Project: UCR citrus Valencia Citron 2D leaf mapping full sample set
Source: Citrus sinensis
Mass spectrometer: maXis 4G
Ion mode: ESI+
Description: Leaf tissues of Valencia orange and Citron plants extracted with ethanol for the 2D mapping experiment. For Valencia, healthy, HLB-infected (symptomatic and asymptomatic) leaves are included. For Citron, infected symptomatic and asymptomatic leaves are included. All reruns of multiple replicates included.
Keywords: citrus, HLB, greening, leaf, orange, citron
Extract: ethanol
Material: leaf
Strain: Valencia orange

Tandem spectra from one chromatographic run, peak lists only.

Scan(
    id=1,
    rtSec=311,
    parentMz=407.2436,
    mz_array=[407.2423, 405.1594, 360.9954, 242.0742, 241.0745, 212.0284, 211.0251, 192.0746, 183.0348, 157.9898],
    intensity_array=[100.00, 30.54, 9.33, 9.33, 18.01, 16.72, 22.83, 10.29, 13.18, 8.36]
)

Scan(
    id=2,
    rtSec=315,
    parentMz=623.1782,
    mz_array=[623.1796, 608.6585, 416.0875, 409.0898, 401.0703, 400.0840, 392.0626, 377.0654, 371.0621, 311.9416],
    intensity_array=[100.00, 16.96, 19.73, 26.98, 68.85, 25.27, 31.49, 13.15, 16.96, 13.49]
)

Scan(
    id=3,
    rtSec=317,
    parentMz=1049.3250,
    mz_array=[708.2133, 707.2137, 367.1107, 366.1046, 365.1016, 350.0800, 335.0525],
    intensity_array=[5.93, 16.13, 3.38, 17.18, 100.00, 5.39, 7.88]
)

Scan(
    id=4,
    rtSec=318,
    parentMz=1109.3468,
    mz_array=[768.2319, 767.2414, 707.2059, 426.1270, 425.1224, 395.0768, 366.1051, 365.1010, 336.0587, 335.0575],
    intensity_array=[3.81, 9.81, 6.20, 11.65, 46.46, 8.86, 19.41, 100.00, 3.34, 5.38]
)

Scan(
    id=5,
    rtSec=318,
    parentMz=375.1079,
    mz_array=[375.1106, 373.2571, 373.1265, 361.0908, 346.0602, 345.0615, 327.0482, 302.0450, 225.0816, 197.0065],
    intensity_array=[100.00, 48.05, 8.59, 14.42, 9.61, 60.25, 26.20, 11.21, 6.84, 8.59]
)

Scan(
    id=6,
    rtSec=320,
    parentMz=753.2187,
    mz_array=[687.1676, 683.2528, 411.1049, 407.2466, 367.1908, 366.1016, 365.1005, 362.2300, 327.1646, 321.0746],
    intensity_array=[6.01, 8.01, 7.01, 10.44, 8.01, 15.73, 100.00, 4.86, 5.01, 7.29]
)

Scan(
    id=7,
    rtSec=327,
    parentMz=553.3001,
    mz_array=[553.3019, 551.2863, 550.3484, 474.1740, 473.3351, 369.1479, 359.1289, 295.1111, 283.0526, 210.9787],
    intensity_array=[100.00, 51.56, 9.00, 9.00, 9.34, 9.34, 8.65, 15.22, 10.03, 10.03]
)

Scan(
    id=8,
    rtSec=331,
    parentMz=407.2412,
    mz_array=[407.2454, 405.1501, 375.0785, 366.9633, 334.3305, 285.9072, 283.8359, 249.0889, 237.9797, 128.0620],
    intensity_array=[100.00, 7.98, 6.23, 5.98, 6.98, 6.73, 5.24, 5.98, 5.98, 6.98]
)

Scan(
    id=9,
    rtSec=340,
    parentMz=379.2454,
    mz_array=[379.2446, 377.1057, 341.6628, 322.2699, 315.0760, 288.0896, 274.1922, 238.8782, 210.8857, 166.0601],
    intensity_array=[100.00, 16.74, 11.30, 13.39, 10.88, 10.88, 10.88, 11.71, 10.04, 11.30]
)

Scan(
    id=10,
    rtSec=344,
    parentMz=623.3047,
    mz_array=[621.4221, 487.1357, 457.9992, 367.1388, 325.2051, 324.1496, 323.1454, 193.0650],
    intensity_array=[13.73, 3.66, 3.16, 3.26, 8.70, 25.59, 100.00, 3.36]
)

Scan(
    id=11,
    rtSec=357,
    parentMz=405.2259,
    mz_array=[405.2291, 403.1406, 403.0908, 375.0730, 357.1595, 357.0580, 347.0938, 347.0710, 332.0569, 317.0299],
    intensity_array=[100.00, 5.06, 4.79, 38.57, 6.16, 5.61, 9.17, 5.61, 13.82, 7.11]
)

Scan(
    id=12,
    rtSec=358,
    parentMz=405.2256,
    mz_array=[405.2258, 390.0937, 375.0695, 357.0598, 347.0762, 332.0517, 329.0717, 317.0313, 289.0419, 177.0526],
    intensity_array=[100.00, 3.91, 8.82, 4.09, 9.25, 4.81, 2.41, 2.03, 1.98, 2.86]
)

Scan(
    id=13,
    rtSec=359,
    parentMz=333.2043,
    mz_array=[333.2026, 311.0905, 308.9068, 289.1799, 255.1179, 238.9747, 235.1379, 232.9482, 149.0585, 98.9745],
    intensity_array=[100.00, 11.89, 8.74, 8.74, 8.39, 10.84, 9.44, 10.49, 10.14, 8.39]
)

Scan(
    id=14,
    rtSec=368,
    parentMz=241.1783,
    mz_array=[241.1796, 199.1401, 183.1417, 168.1169, 153.0889, 142.0588, 139.0724, 117.0712, 117.0471, 81.0294],
    intensity_array=[26.07, 14.39, 19.46, 17.50, 28.39, 30.74, 64.21, 13.23, 15.56, 100.00]
)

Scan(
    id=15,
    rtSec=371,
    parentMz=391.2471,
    mz_array=[391.2467, 389.1220, 359.0830, 356.0944, 355.1334, 341.0637, 339.1148, 328.0788, 169.0142, 117.0884],
    intensity_array=[100.00, 13.34, 11.35, 5.38, 6.77, 16.33, 5.18, 6.97, 5.18, 4.78]
)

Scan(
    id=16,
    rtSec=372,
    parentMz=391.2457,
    mz_array=[391.2420, 389.1263, 367.0583, 359.0733, 352.2647, 341.6640, 331.0929, 230.0899, 134.9977, 124.0167],
    intensity_array=[100.00, 21.64, 6.41, 9.82, 6.81, 6.21, 5.81, 8.42, 5.41, 5.61]
)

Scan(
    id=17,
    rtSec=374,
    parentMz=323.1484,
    mz_array=[323.1487, 295.1258, 263.1163, 255.8906, 212.9092, 142.0257],
    intensity_array=[100.00, 7.01, 8.60, 7.32, 5.73, 4.78]
)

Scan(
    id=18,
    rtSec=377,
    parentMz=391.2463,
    mz_array=[391.2470, 389.1208, 359.0565, 358.0771, 331.9084, 331.0798, 217.8874, 212.9424, 166.0574, 147.1176],
    intensity_array=[100.00, 30.52, 10.60, 5.08, 4.66, 4.66, 6.35, 4.87, 4.66, 5.08]
)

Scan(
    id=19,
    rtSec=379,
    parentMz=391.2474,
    mz_array=[391.2459, 389.1241, 359.0816, 351.0213, 345.0575, 343.9790, 331.0836, 255.0651, 201.0573, 182.1469],
    intensity_array=[100.00, 28.98, 9.56, 9.28, 6.96, 7.82, 14.21, 7.82, 9.86, 8.40]
)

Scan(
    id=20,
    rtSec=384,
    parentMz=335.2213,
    mz_array=[335.2194, 333.2059, 320.8777, 277.0169, 269.9863, 251.1283, 236.0916, 232.8340, 201.0457, 145.0986],
    intensity_array=[100.00, 7.32, 5.01, 6.55, 5.78, 7.71, 4.82, 5.01, 5.20, 6.55]
)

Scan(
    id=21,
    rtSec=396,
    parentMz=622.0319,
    mz_array=[622.0325, 565.6316, 540.0019, 511.0289, 458.2119, 396.9445, 330.6650, 290.0034, 256.9726, 229.9269],
    intensity_array=[100.00, 11.94, 13.81, 12.68, 12.31, 17.91, 13.06, 17.16, 13.81, 11.57]
)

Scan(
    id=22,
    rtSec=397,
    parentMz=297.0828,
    mz_array=[285.0286, 284.0298, 282.0557, 281.0529, 267.0127, 265.0207, 248.9884, 200.9741, 161.1361, 159.9593],
    intensity_array=[39.40, 69.68, 50.00, 100.00, 40.92, 46.97, 51.51, 39.40, 43.95, 37.89]
)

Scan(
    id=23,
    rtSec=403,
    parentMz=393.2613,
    mz_array=[393.2611, 391.2463, 391.0439, 354.1166, 342.1365, 251.1383, 249.0622, 211.0706, 175.0093, 161.1297],
    intensity_array=[100.00, 13.37, 5.44, 5.11, 6.27, 5.28, 6.43, 5.28, 5.78, 5.61]
)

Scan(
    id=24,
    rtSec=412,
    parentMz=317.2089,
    mz_array=[317.2082, 299.2213, 270.1383, 270.1153, 264.0462, 205.1500, 171.0318, 167.1088, 163.0782, 105.0358],
    intensity_array=[100.00, 9.56, 9.22, 7.51, 7.51, 9.90, 8.87, 9.90, 12.96, 8.53]
)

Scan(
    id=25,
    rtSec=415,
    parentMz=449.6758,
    mz_array=[449.6722, 431.2294, 431.2045, 352.1418, 244.0730, 213.0982, 130.0473, 102.0546, 84.0434, 76.0376],
    intensity_array=[100.00, 18.54, 18.05, 16.59, 13.66, 16.10, 36.11, 18.54, 28.30, 17.08]
)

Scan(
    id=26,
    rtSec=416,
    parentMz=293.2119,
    mz_array=[293.2104, 263.0742, 231.9535, 221.1157, 200.1496, 194.9798, 158.9029, 156.9906, 135.0805, 101.1028],
    intensity_array=[100.00, 13.02, 9.20, 10.35, 7.28, 9.58, 7.66, 9.96, 13.02, 8.43]
)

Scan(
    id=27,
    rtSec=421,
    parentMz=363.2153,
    mz_array=[363.2156, 341.1244, 321.0941, 304.9889, 297.1550, 276.9079, 231.8682, 214.0613, 178.1239, 84.9589],
    intensity_array=[100.00, 9.52, 9.52, 7.69, 9.89, 7.69, 8.42, 9.16, 8.42, 9.89]
)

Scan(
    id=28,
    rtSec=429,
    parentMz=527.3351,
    mz_array=[525.3489, 408.1489, 404.0611, 287.0596, 277.1722, 275.1638, 223.0119, 199.0680, 198.9174, 187.0140],
    intensity_array=[8.85, 9.84, 9.51, 8.85, 10.16, 100.00, 9.18, 11.47, 11.47, 9.51]
)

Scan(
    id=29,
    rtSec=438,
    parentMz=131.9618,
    mz_array=[131.9619, 122.9714, 122.0153, 121.9638, 121.9188, 117.9350, 115.9638, 107.9504, 103.9447, 100.0197],
    intensity_array=[14.15, 7.55, 5.03, 100.00, 7.23, 10.06, 8.49, 7.86, 9.12, 9.12]
)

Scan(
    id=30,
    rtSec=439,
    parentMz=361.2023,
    mz_array=[361.2016, 359.2203, 341.1108, 335.2011, 301.0694, 295.1529, 228.8408, 190.8622, 154.8559, 95.0861],
    intensity_array=[100.00, 10.34, 4.72, 4.94, 4.94, 7.64, 5.17, 5.84, 4.94, 6.07]
)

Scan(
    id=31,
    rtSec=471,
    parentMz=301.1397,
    mz_array=[301.1440, 276.0691, 270.1482, 241.1413, 212.9331, 211.0039, 177.9449, 163.0811, 105.0331, 95.0857],
    intensity_array=[100.00, 15.73, 10.11, 9.74, 11.61, 9.36, 13.11, 10.86, 9.74, 9.74]
)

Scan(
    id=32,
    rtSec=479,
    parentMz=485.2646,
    mz_array=[485.2690, 483.2582, 375.1075, 337.2736, 302.1838, 243.1689, 163.0186, 148.9972, 137.0946, 119.0427],
    intensity_array=[100.00, 16.46, 13.50, 40.09, 9.70, 12.66, 13.93, 27.42, 9.28, 9.28]
)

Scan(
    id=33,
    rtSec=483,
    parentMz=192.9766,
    mz_array=[185.1309, 180.0612, 169.9574, 161.0542, 153.9478, 151.9485, 133.9590, 109.9560, 105.9627, 97.9909],
    intensity_array=[14.76, 11.47, 50.39, 13.94, 27.47, 100.00, 11.07, 13.11, 10.66, 11.88]
)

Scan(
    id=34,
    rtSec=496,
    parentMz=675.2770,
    mz_array=[372.1030, 371.1068, 370.1082, 369.1035, 320.0622, 318.1370, 238.9853, 226.9859, 225.9744, 212.9506],
    intensity_array=[18.29, 35.18, 14.12, 100.00, 8.03, 9.97, 9.69, 12.46, 7.48, 7.48]
)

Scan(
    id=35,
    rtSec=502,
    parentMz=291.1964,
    mz_array=[286.9715, 248.0074, 191.9644, 121.9572, 106.0436],
    intensity_array=[100.00, 73.35, 39.98, 86.64, 56.65]
)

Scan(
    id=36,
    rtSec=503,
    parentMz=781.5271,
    mz_array=[781.5312, 764.1124, 630.4319, 567.2485, 485.3581, 411.8062, 403.1200, 196.9814, 95.0848, 87.0428],
    intensity_array=[100.00, 2.41, 2.23, 2.69, 2.14, 2.14, 3.53, 2.14, 3.06, 2.14]
)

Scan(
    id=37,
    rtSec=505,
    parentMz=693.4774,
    mz_array=[693.4783, 690.5229, 689.5215, 688.5293, 685.5194, 676.8390, 649.4491, 540.7590, 537.2930, 480.2741],
    intensity_array=[100.00, 1.99, 0.69, 1.02, 1.21, 0.66, 0.66, 0.56, 0.64, 0.56]
)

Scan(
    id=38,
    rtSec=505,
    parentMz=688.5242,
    mz_array=[688.5258, 671.4792, 659.2755, 649.4683, 503.2981, 415.9109, 305.7693, 269.1829, 257.2451, 89.0590],
    intensity_array=[100.00, 19.26, 11.85, 11.11, 9.26, 11.85, 11.11, 12.22, 10.37, 25.93]
)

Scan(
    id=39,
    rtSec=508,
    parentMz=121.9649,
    mz_array=[121.9649, 119.0156, 101.0180, 100.9490, 82.9267],
    intensity_array=[100.00, 19.54, 14.55, 9.09, 14.09]
)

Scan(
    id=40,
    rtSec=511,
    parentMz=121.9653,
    mz_array=[121.9645, 118.5353],
    intensity_array=[100.00, 11.25]
)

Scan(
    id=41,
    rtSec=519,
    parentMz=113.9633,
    mz_array=[113.9636, 104.0101, 103.0129, 99.9911, 92.0002, 91.0008, 90.9237, 82.9917, 81.9970, 74.9857],
    intensity_array=[76.71, 19.82, 25.85, 21.56, 34.47, 100.00, 16.38, 18.97, 35.35, 22.41]
)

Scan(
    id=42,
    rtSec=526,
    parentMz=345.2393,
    mz_array=[345.2404, 343.1182, 337.2120, 312.0553, 296.0819, 282.8614, 275.1617, 195.0862, 163.0800, 95.0864],
    intensity_array=[100.00, 8.31, 8.92, 6.77, 9.23, 6.77, 12.30, 7.39, 12.61, 8.00]
)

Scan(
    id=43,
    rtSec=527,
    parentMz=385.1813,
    mz_array=[385.1817, 370.1643, 368.1776, 367.1658, 321.1233, 293.1364, 238.7482, 168.9852, 166.0638, 158.9867],
    intensity_array=[39.33, 11.24, 17.22, 100.00, 14.23, 17.60, 12.73, 11.24, 12.73, 11.99]
)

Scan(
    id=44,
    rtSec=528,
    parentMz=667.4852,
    mz_array=[616.1559, 545.3257, 541.3804, 387.3641, 346.2471, 345.2381, 324.9763, 305.2586, 303.0051, 265.7074],
    intensity_array=[6.95, 7.64, 7.64, 7.98, 26.39, 100.00, 11.11, 6.95, 8.33, 6.60]
)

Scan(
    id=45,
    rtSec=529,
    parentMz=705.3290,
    mz_array=[705.3198, 610.2738, 609.2668, 608.2651, 607.2572, 536.2372, 535.2347, 475.2183, 448.2299, 447.2223],
    intensity_array=[4.19, 8.00, 40.11, 100.00, 5.61, 4.19, 14.25, 4.90, 5.87, 8.00]
)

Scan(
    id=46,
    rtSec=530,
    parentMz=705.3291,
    mz_array=[703.4572, 649.4434, 609.2690, 608.2631, 551.2766, 475.2224, 430.9735, 331.9919, 263.1505, 230.0999],
    intensity_array=[6.76, 6.76, 36.72, 100.00, 7.73, 20.29, 6.52, 7.73, 6.28, 6.52]
)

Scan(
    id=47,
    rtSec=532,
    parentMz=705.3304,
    mz_array=[705.3329, 610.2648, 609.2731, 608.2634, 607.2521, 549.2480, 535.2363, 476.2144, 475.2157, 447.2184],
    intensity_array=[6.87, 7.46, 45.83, 100.00, 10.66, 4.49, 9.20, 6.55, 20.57, 6.33]
)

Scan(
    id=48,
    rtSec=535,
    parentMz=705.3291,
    mz_array=[669.8325, 609.2756, 608.2561, 505.2201, 496.5825, 467.9547, 417.1435, 309.0878, 223.0605, 95.0871],
    intensity_array=[13.09, 62.01, 100.00, 12.66, 13.50, 14.77, 12.24, 16.46, 12.24, 13.93]
)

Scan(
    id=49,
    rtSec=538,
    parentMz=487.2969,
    mz_array=[487.3019, 432.2402, 431.2405, 376.1827, 375.1728, 320.1299, 320.1027, 319.1580, 319.1092, 263.0514],
    intensity_array=[60.06, 46.66, 93.85, 21.45, 100.00, 12.34, 15.01, 8.58, 72.36, 50.93]
)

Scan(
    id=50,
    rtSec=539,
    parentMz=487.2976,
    mz_array=[487.3027, 485.2588, 432.2487, 431.2326, 416.1941, 376.1766, 375.1715, 319.1089, 264.0492, 263.0496],
    intensity_array=[52.54, 8.71, 28.93, 84.81, 10.39, 26.68, 100.00, 50.83, 18.82, 61.82]
)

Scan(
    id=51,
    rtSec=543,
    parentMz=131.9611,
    mz_array=[131.9609, 123.9641, 121.9660, 107.9418, 104.9570, 80.9311],
    intensity_array=[62.89, 10.80, 100.00, 6.09, 4.43, 4.71]
)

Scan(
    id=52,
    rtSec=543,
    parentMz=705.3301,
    mz_array=[610.2618, 609.2698, 608.2641, 607.2558, 535.2388, 476.2188, 475.2073, 461.2025, 447.2023, 432.1931],
    intensity_array=[8.38, 53.52, 100.00, 13.71, 17.53, 9.14, 19.43, 8.19, 7.43, 8.00]
)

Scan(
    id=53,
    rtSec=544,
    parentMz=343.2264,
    mz_array=[332.1356, 328.1132, 319.7650, 281.1341, 232.9003, 193.9791, 191.0615, 154.9253, 125.9874, 79.0470],
    intensity_array=[100.00, 97.05, 58.83, 64.70, 79.39, 82.35, 64.70, 76.48, 82.35, 58.83]
)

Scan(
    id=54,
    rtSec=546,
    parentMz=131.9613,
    mz_array=[131.9614, 127.0239, 123.9582, 122.9700, 121.9672, 119.9398, 105.9452, 103.9485, 102.8936, 80.9401],
    intensity_array=[47.63, 3.20, 6.90, 4.21, 100.00, 4.71, 4.21, 9.09, 3.53, 3.53]
)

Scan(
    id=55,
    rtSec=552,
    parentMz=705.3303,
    mz_array=[610.2801, 609.2567, 608.2651, 535.2439, 521.2211, 489.2374, 475.2134, 447.2342, 433.1954, 379.8103],
    intensity_array=[18.88, 21.06, 100.00, 14.55, 12.38, 13.62, 20.13, 15.78, 13.62, 11.77]
)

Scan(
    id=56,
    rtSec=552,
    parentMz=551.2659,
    mz_array=[551.2653, 549.3060, 549.2454, 534.2591, 533.2633, 521.2589, 463.2130, 449.2323, 340.1519, 184.1161],
    intensity_array=[100.00, 3.43, 20.90, 3.76, 5.40, 2.64, 2.90, 2.64, 3.16, 2.64]
)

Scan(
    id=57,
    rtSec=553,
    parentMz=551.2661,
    mz_array=[551.2664, 549.2455, 549.1780, 533.2438, 489.5761, 463.2246, 461.2058, 421.2384, 177.0540, 151.9396],
    intensity_array=[100.00, 45.04, 6.68, 10.89, 6.68, 9.66, 11.39, 6.93, 7.43, 6.68]
)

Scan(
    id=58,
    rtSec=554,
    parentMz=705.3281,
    mz_array=[609.2678, 608.2658, 536.2369, 535.2267, 521.2488, 493.2227, 489.2304, 476.2215, 475.2148, 447.2188],
    intensity_array=[37.99, 100.00, 16.70, 22.09, 6.84, 6.68, 8.91, 11.44, 10.97, 12.56]
)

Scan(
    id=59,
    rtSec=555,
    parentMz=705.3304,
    mz_array=[611.2823, 610.2699, 609.2672, 608.2662, 607.2582, 550.2760, 535.2454, 475.2090, 447.2110, 417.1756],
    intensity_array=[10.35, 14.76, 33.03, 100.00, 7.93, 10.13, 21.58, 32.59, 15.42, 8.81]
)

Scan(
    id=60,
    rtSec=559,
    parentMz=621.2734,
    mz_array=[621.2719, 550.2568, 549.2458, 547.2325, 521.2564, 519.2399, 461.1895, 447.2180, 433.2093, 405.2080],
    intensity_array=[100.00, 2.55, 3.45, 10.31, 2.82, 2.63, 2.47, 2.92, 3.06, 3.08]
)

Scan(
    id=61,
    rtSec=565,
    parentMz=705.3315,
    mz_array=[610.2637, 609.2667, 608.2652, 607.2558, 549.2467, 535.2318, 503.2043, 477.2504, 475.2188, 447.2191],
    intensity_array=[6.65, 41.31, 100.00, 9.05, 5.89, 12.76, 5.78, 3.76, 12.37, 5.40]
)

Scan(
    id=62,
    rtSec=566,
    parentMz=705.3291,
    mz_array=[610.2737, 609.2677, 608.2678, 607.2623, 536.2433, 535.2449, 476.2245, 475.2186, 460.1956, 447.2154],
    intensity_array=[8.26, 31.81, 100.00, 8.93, 10.73, 9.12, 8.17, 21.36, 6.84, 9.31]
)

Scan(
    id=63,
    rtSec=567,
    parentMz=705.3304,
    mz_array=[609.2682, 608.2678, 607.2469, 548.2446, 536.2327, 535.2384, 477.2332, 476.2166, 475.2113, 447.2211],
    intensity_array=[52.64, 100.00, 10.10, 8.78, 10.43, 15.56, 9.44, 18.37, 24.50, 12.41]
)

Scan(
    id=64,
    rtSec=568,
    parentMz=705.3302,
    mz_array=[609.2704, 608.2620, 607.8193, 536.2473, 535.2279, 491.2100, 476.2206, 475.2134, 447.2203, 417.1824],
    intensity_array=[36.52, 100.00, 10.30, 9.37, 14.05, 9.13, 19.20, 19.68, 19.91, 9.13]
)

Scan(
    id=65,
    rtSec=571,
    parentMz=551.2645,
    mz_array=[551.2642, 533.2542, 523.2776, 463.2107, 461.2344, 460.2247, 446.2048, 433.2379, 407.2241, 393.1981],
    intensity_array=[100.00, 13.02, 2.23, 7.17, 2.32, 3.08, 2.82, 3.29, 3.54, 2.66]
)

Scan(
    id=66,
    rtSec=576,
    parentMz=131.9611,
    mz_array=[131.9612, 123.9612, 121.9655, 117.9336, 109.9419, 108.9464, 107.9464, 103.9482],
    intensity_array=[44.43, 5.38, 100.00, 8.78, 5.55, 4.30, 5.38, 5.73]
)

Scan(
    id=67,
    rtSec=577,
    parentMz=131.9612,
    mz_array=[131.9594, 123.9619, 121.9653, 121.9304, 107.9397, 89.9283],
    intensity_array=[20.58, 7.37, 100.00, 6.00, 3.09, 4.46]
)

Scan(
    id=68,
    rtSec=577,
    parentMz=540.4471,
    mz_array=[540.4520, 523.4062, 470.9616, 373.3454, 337.8509, 283.2897, 282.2781, 252.1378, 219.1656, 89.0589],
    intensity_array=[100.00, 58.25, 31.64, 39.23, 40.50, 36.72, 27.86, 32.91, 40.50, 82.28]
)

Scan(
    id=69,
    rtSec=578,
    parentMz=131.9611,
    mz_array=[131.9599, 123.9629, 122.9753, 121.9652, 109.9388, 107.9440, 104.9403, 89.9059],
    intensity_array=[35.96, 9.98, 7.15, 100.00, 3.96, 5.84, 4.90, 4.14]
)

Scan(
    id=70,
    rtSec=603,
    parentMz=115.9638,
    mz_array=[115.9645, 105.0107, 102.0034, 101.0058, 92.9987, 92.0000, 88.9919, 87.9921, 83.9909, 82.9928],
    intensity_array=[62.01, 43.99, 58.01, 39.99, 91.99, 100.00, 52.00, 72.02, 85.99, 68.02]
)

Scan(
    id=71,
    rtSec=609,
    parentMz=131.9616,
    mz_array=[131.9610, 123.9651, 121.9656, 97.0132],
    intensity_array=[50.29, 5.71, 100.00, 4.72]
)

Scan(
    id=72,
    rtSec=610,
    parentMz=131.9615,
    mz_array=[131.9616, 123.9651, 122.9645, 121.9665, 107.9471, 105.9447, 83.0480, 82.9323],
    intensity_array=[67.19, 11.41, 5.09, 100.00, 4.48, 5.29, 4.07, 3.87]
)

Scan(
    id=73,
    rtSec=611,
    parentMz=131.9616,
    mz_array=[131.9624, 121.9658, 109.9370],
    intensity_array=[33.15, 100.00, 4.30]
)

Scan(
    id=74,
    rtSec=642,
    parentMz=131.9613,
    mz_array=[131.9611, 123.9671, 121.9657],
    intensity_array=[31.76, 5.26, 100.00]
)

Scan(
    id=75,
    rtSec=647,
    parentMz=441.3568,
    mz_array=[441.3569, 439.3016, 431.9360, 422.8824, 349.8468, 345.1736, 314.1981, 308.9152, 195.0971, 121.0634],
    intensity_array=[100.00, 4.10, 7.26, 5.36, 8.51, 12.30, 3.78, 4.42, 5.36, 7.26]
)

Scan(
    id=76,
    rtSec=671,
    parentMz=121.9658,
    mz_array=[121.9662, 100.9471, 98.9509, 93.9256],
    intensity_array=[100.00, 0.77, 0.90, 1.34]
)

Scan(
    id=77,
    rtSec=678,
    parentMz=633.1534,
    mz_array=[633.1459, 372.0998, 357.0604, 287.0233, 267.0038, 244.1495, 226.0632, 223.0657, 209.0316, 201.0374],
    intensity_array=[100.00, 7.51, 4.69, 4.29, 4.29, 4.29, 5.36, 5.50, 5.76, 4.02]
)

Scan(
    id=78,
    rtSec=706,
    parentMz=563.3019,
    mz_array=[563.3021, 535.3056, 462.2295, 461.2341, 447.2119, 435.2540, 433.2027, 419.2239, 405.2162, 404.1994],
    intensity_array=[100.00, 9.33, 5.04, 8.56, 16.65, 5.80, 13.79, 8.66, 7.14, 5.04]
)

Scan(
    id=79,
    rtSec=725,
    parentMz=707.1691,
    mz_array=[707.1758, 414.8409, 371.1085, 356.0782, 299.0663, 281.0447, 268.8251, 225.0474, 223.9363, 173.9918],
    intensity_array=[100.00, 5.66, 5.36, 5.51, 4.92, 4.03, 4.47, 6.11, 4.77, 4.47]
)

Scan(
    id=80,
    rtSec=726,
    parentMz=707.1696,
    mz_array=[707.1695, 447.1327, 437.8173, 397.2746, 373.0916, 371.1013, 300.0705, 278.9629, 184.8821, 160.1071],
    intensity_array=[100.00, 4.34, 3.55, 4.86, 4.86, 3.94, 3.55, 4.60, 3.42, 3.55]
)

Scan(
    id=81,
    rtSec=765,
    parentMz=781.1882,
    mz_array=[781.1838, 779.4721, 653.4623, 373.0903, 371.1135, 300.0656, 299.0800, 223.0679, 207.0348, 189.0381],
    intensity_array=[100.00, 14.42, 10.07, 11.67, 8.24, 8.24, 8.70, 12.59, 10.07, 8.70]
)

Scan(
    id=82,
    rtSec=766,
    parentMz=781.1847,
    mz_array=[781.1863, 693.9756, 373.0966, 372.0901, 371.0936, 299.0655, 282.0569, 226.0574, 223.0627, 167.0528],
    intensity_array=[100.00, 4.70, 4.70, 10.38, 5.26, 7.89, 6.50, 7.47, 5.40, 5.95]
)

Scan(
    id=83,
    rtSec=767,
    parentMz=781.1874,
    mz_array=[781.1835, 779.4934, 778.5316, 449.1236, 447.1102, 373.0988, 372.1039, 362.0335, 297.0862, 281.0582],
    intensity_array=[100.00, 8.91, 5.62, 6.09, 5.62, 7.97, 8.75, 5.62, 8.44, 7.34]
)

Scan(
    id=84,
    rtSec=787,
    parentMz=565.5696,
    mz_array=[565.5719, 328.3356, 327.3392, 311.3163, 310.3101, 309.3238, 299.3050, 283.2852, 282.2815, 281.2973],
    intensity_array=[55.08, 9.33, 11.08, 20.30, 55.91, 11.55, 14.59, 12.25, 100.00, 11.20]
)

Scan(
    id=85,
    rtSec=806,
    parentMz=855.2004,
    mz_array=[855.2083, 447.1204, 446.1231, 358.0657, 355.0669, 299.0713, 287.0127, 286.0139, 285.0113, 266.9981],
    intensity_array=[100.00, 22.68, 36.11, 17.13, 27.32, 28.25, 18.98, 17.59, 31.03, 16.66]
)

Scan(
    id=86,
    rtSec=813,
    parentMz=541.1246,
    mz_array=[541.1229, 539.4366, 539.1571, 522.1346, 521.1318, 506.1066, 505.1118, 346.9783, 301.0607, 282.2925],
    intensity_array=[100.00, 3.58, 4.56, 3.42, 9.44, 3.99, 5.45, 3.99, 6.26, 3.34]
)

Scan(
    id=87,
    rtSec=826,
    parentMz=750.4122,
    mz_array=[712.3810, 711.3815, 710.3845, 709.3821, 694.3429, 693.3553, 507.1925, 487.1838, 331.1440, 215.9950],
    intensity_array=[20.19, 32.98, 49.71, 100.00, 6.33, 10.99, 6.21, 7.41, 6.81, 5.73]
)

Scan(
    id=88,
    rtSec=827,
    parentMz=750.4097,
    mz_array=[712.3847, 711.3781, 710.3884, 709.3848, 695.3431, 694.3519, 693.3531, 387.2076, 237.1000, 219.0950],
    intensity_array=[19.76, 54.39, 64.65, 100.00, 8.69, 11.90, 16.31, 11.07, 9.05, 13.70]
)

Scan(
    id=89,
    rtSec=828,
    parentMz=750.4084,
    mz_array=[712.3865, 711.3799, 710.3848, 709.3804, 709.3145, 694.3638, 693.3496, 447.1505, 387.2140, 219.0916],
    intensity_array=[9.59, 35.47, 31.49, 100.00, 5.69, 6.55, 14.70, 5.23, 8.27, 5.16]
)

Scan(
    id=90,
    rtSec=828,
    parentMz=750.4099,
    mz_array=[712.3826, 711.3831, 710.3866, 709.3826, 695.3455, 694.3561, 693.3480, 471.1524, 387.2118, 219.0949],
    intensity_array=[12.61, 34.96, 43.63, 100.00, 5.12, 3.33, 11.56, 4.16, 3.22, 3.67]
)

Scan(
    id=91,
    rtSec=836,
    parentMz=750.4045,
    mz_array=[712.3801, 711.3836, 710.3862, 709.3831, 695.3427, 694.3507, 693.3431, 631.4330],
    intensity_array=[12.85, 34.35, 38.35, 100.00, 5.40, 3.68, 13.13, 3.20]
)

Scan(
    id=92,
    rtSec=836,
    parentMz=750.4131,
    mz_array=[750.4073, 712.3878, 711.3863, 710.3864, 709.3824, 695.3621, 693.3615, 487.1844, 471.1530, 237.1036],
    intensity_array=[5.42, 30.71, 44.78, 50.83, 100.00, 4.64, 12.57, 3.85, 4.09, 4.16]
)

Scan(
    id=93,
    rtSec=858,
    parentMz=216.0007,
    mz_array=[216.0046, 199.0044, 197.1421, 188.9997, 185.1054, 173.9881, 170.9624, 119.0239, 87.9763, 80.9477],
    intensity_array=[9.70, 5.93, 7.01, 5.93, 7.82, 45.56, 5.66, 7.01, 100.00, 8.62]
)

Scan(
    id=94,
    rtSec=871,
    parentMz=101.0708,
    mz_array=[101.0718, 82.9379],
    intensity_array=[100.00, 4.12]
)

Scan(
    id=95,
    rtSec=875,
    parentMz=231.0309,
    mz_array=[231.0319, 221.0493, 208.0616, 207.0162, 173.9905, 172.9885, 171.9938, 158.9712, 150.9731, 148.9778],
    intensity_array=[17.90, 10.53, 10.17, 11.93, 44.21, 11.23, 100.00, 13.33, 10.88, 69.14]
)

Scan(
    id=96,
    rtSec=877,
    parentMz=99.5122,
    mz_array=[98.0076, 97.0108, 92.9464, 89.0023, 88.0052, 83.9971, 78.9989],
    intensity_array=[36.47, 100.00, 17.57, 16.21, 76.37, 35.13, 20.28]
)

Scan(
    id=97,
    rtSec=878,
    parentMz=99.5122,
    mz_array=[97.0804, 97.0096, 92.9463, 90.0022, 89.0021, 88.0028, 87.0022, 79.9965, 78.9990, 74.9352],
    intensity_array=[5.95, 100.00, 4.85, 13.88, 27.76, 54.83, 6.61, 7.05, 26.44, 9.25]
)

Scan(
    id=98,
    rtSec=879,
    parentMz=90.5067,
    mz_array=[89.0029, 88.0040, 87.0030, 83.9964, 79.9963, 78.9987],
    intensity_array=[20.50, 100.00, 10.11, 11.77, 7.46, 40.50]
)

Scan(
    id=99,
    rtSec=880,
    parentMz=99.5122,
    mz_array=[98.0025, 97.0092, 89.0008, 88.0019, 87.0027, 82.9467, 78.9991, 77.9989, 75.9413, 74.9327],
    intensity_array=[25.98, 100.00, 41.24, 52.54, 63.82, 12.99, 27.69, 12.99, 11.30, 12.43]
)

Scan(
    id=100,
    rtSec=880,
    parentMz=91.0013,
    mz_array=[91.0014, 89.0021, 88.0269, 88.0037, 86.9414, 83.9970, 79.9958, 78.9989],
    intensity_array=[6.99, 85.64, 7.18, 100.00, 6.60, 4.66, 15.72, 41.55]
)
